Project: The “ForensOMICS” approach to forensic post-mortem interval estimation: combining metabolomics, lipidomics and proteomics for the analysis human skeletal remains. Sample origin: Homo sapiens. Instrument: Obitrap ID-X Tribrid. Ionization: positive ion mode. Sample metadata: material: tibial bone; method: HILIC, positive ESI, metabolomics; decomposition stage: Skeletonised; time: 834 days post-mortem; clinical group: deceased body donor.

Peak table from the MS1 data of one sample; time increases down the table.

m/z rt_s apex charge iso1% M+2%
194.0894 537 7.9e4 - - -
170.0918 537 6.8e4 - - -
238.1154 537 6.3e4 - - -
217.1419 537 5.6e4 - - -
489.2422 537 3.4e5 1 24 -
518.2686 537 2.7e5 1 26 -
376.1952 537 2.6e5 1 15 -
477.2424 537 2.5e5 1 25 -
226.1656 537 2.2e5 - - -
324.1632 537 2.2e5 - - -
435.2318 537 2.1e5 1 22 47
214.1293 537 1.9e5 1 9 -
205.0690 537 1.8e5 - - -
167.0786 537 1.7e5 - - -
489.2059 537 1.7e5 1 23 -
447.2319 537 1.5e5 1 30 -
200.1500 537 1.3e5 - - -
280.1259 537 1.3e5 - - -
289.1262 537 1.1e5 - - -
421.2165 537 1.0e5 - - -
305.1562 537 9.9e4 - - -
349.1827 537 9.8e4 - - -
420.1849 537 9.8e4 - - -
393.2092 537 9.6e4 - - -
560.2428 537 9.0e4 - - -
517.2730 537 9.0e4 - - -
281.1576 537 8.7e4 - - -
261.1300 537 8.2e4 - - -
485.2821 537 8.1e4 - - -
323.1681 537 8.1e4 - - -
525.2865 537 7.9e4 - - -
538.3081 537 7.5e4 - - -
260.1710 537 7.5e4 - - -
481.2608 537 7.5e4 - - -
432.2210 537 6.7e4 - - -
548.2791 537 6.2e4 - - -
449.2111 537 5.9e4 - - -
359.2395 537 5.5e4 - - -
297.1525 537 5.4e4 - - -
182.0782 537 5.1e4 - - -
465.2436 538 7.9e4 - - -
212.1000 538 7.1e4 - - -
173.0779 538 6.7e4 - - -
334.1476 538 6.6e4 - - -
173.4618 538 3.4e5 - - -
941.3182 538 2.6e5 1 21 -
873.3308 538 2.3e5 - - -
907.3243 538 2.3e5 2 132 -
975.3121 538 2.2e5 2 130 -
839.3371 538 2.0e5 2 141 -
771.3503 538 1.6e5 - - -
805.3438 538 1.5e5 2 56 -
384.1986 538 1.2e5 - - -
737.3567 538 9.5e4 - - -
499.2612 538 8.1e4 - - -
140.0677 538 7.7e4 - - -
441.2557 538 6.5e4 - - -
893.7879 538 6.4e4 - - -
866.3122 538 6.1e4 - - -
335.1690 538 5.7e4 - - -
961.7756 538 5.4e4 - - -
357.1528 539 1.9e5 1 16 -
380.1901 539 1.2e5 - - -
396.2348 539 1.2e5 - - -
364.1948 539 9.0e4 - - -
265.1263 539 3.0e5 - - -
299.2180 539 1.9e5 - - -
188.1387 539 1.5e5 - - -
217.1041 539 1.3e5 - - -
272.1709 539 1.1e5 - - -
161.1027 539 1.0e5 - - -
328.1966 539 9.0e4 - - -
492.2532 539 8.2e4 - - -
420.2212 539 6.2e4 - - -
236.0998 539 5.8e4 - - -
210.1206 539 5.4e4 - - -
362.1792 539 5.2e4 - - -
243.1443 539 5.2e4 - - -
976.8154 540 6.5e4 - - -
825.8006 540 6.4e4 - - -
384.2348 540 6.2e4 - - -
760.8195 540 5.8e4 - - -
313.1972 542 3.1e5 1 13 -
417.8787 542 2.1e5 1 8 -
621.8397 542 1.9e5 - - -
553.8524 542 1.6e5 - - -
757.8137 542 1.1e5 - - -
689.8270 542 8.7e4 - - -
485.8656 542 7.5e4 - - -
608.8751 542 7.1e4 - - -
442.8686 542 6.9e4 - - -
440.2493 542 6.1e4 - - -
424.8962 542 5.4e4 - - -
510.8553 542 5.1e4 - - -
281.9036 542 2.9e5 - - -
349.8912 542 1.7e5 - - -
160.0962 542 1.5e5 - - -
333.2022 542 6.3e4 - - -
291.1418 542 6.3e4 - - -
130.1585 543 2.3e5 - - -
269.1599 543 7.3e4 - - -
269.1712 543 5.7e4 - - -
272.1596 543 5.7e4 - - -
340.1971 543 5.6e4 - - -
130.0857 543 5.4e4 - - -
287.1816 544 1.3e5 - - -
463.1904 544 6.4e4 - - -
601.3053 544 5.2e4 - - -
441.2084 544 5.2e4 - - -
257.1599 545 8.3e4 - - -
363.1995 545 7.4e4 - - -
333.1523 545 6.1e4 - - -
541.3079 545 5.6e4 - - -
323.1680 545 1.7e5 1 12 -
301.1860 545 1.6e5 1 18 -
414.2338 546 5.5e4 - - -
689.4897 548 1.2e5 - - -
384.2236 548 9.8e4 - - -
791.5577 548 9.6e4 - - -
288.2019 548 9.2e4 - - -
399.2345 548 8.0e4 - - -
589.3063 548 7.5e4 - - -
429.2446 548 7.0e4 - - -
203.1262 548 6.7e4 - - -
319.2077 548 6.1e4 - - -
406.2055 548 5.4e4 - - -
421.2165 548 9.9e4 1 24 -
451.2270 548 9.5e4 1 30 -
239.1106 548 6.5e4 - - -
491.2580 548 6.5e4 - - -
130.1585 549 2.5e5 - - -
160.0339 549 1.1e5 - - -
257.1712 549 8.2e4 - - -
200.1387 549 6.7e4 - - -
470.2714 549 6.0e4 - - -
435.2319 549 5.4e4 - - -
518.2683 549 1.2e5 1 27 -
492.2533 549 1.0e5 1 25 -
398.2391 549 9.6e4 - - -
364.1949 549 6.7e4 - - -
496.2868 549 5.1e4 - - -
392.1900 550 3.0e5 1 16 -
370.2081 550 2.1e5 1 20 -
182.0894 550 1.7e5 - - -
271.1755 550 1.3e5 - - -
293.1575 550 6.9e4 - - -
342.2126 550 5.8e4 - - -
380.1901 550 9.1e4 - - -
143.0810 550 5.9e4 - - -
420.2210 550 5.7e4 - - -
281.1001 551 6.2e4 - - -
426.1977 552 2.3e5 1 18 -
448.1794 552 1.4e5 1 18 -
130.0857 552 1.0e5 - - -
335.1686 552 6.8e4 - - -
117.1381 552 1.8e5 - - -
343.1968 552 1.3e5 - - -
369.2128 552 1.3e5 - - -
504.2532 552 1.3e5 1 20 -
398.2870 552 1.1e5 - - -
313.1860 552 9.3e4 - - -
195.0870 552 5.6e4 - - -
455.2603 552 5.6e4 - - -
432.2207 554 7.6e4 - - -
400.2181 554 6.6e4 - - -
188.1387 554 6.5e4 - - -
302.1813 554 5.9e4 - - -
324.1633 555 1.3e5 1 12 -
264.1309 555 1.1e5 - - -
410.2390 555 8.3e4 - - -
325.9660 556 8.3e4 - - -
393.9538 556 7.3e4 - - -
242.1491 557 3.0e5 1 14 -
314.1811 557 1.0e5 - - -
300.2011 557 7.1e4 - - -
130.1585 557 3.0e5 - - -
433.2160 557 2.1e5 1 23 -
747.5317 557 1.8e5 - - -
726.0202 557 1.6e5 2 53 -
411.2344 557 1.6e5 1 21 -
769.5443 557 1.4e5 2 113 -
421.2163 557 1.3e5 - - -
125.9858 557 1.3e5 - - -
564.3572 557 1.2e5 1 36 -
555.3229 557 1.1e5 1 24 -
608.3834 557 1.1e5 - - -
336.1632 557 8.9e4 - - -
139.1225 557 8.3e4 - - -
835.5833 557 7.9e4 1 64 -
173.4618 557 7.9e4 - - -
378.1532 557 7.9e4 - - -
665.4175 557 7.8e4 2 68 -
186.2210 557 7.0e4 - - -
777.5410 557 6.9e4 2 79 -
372.2235 557 6.8e4 - - -
358.2074 557 6.5e4 - - -
230.1491 557 6.5e4 - - -
252.1310 557 6.1e4 - - -
365.1792 557 5.8e4 - - -
572.4305 557 5.5e4 - - -
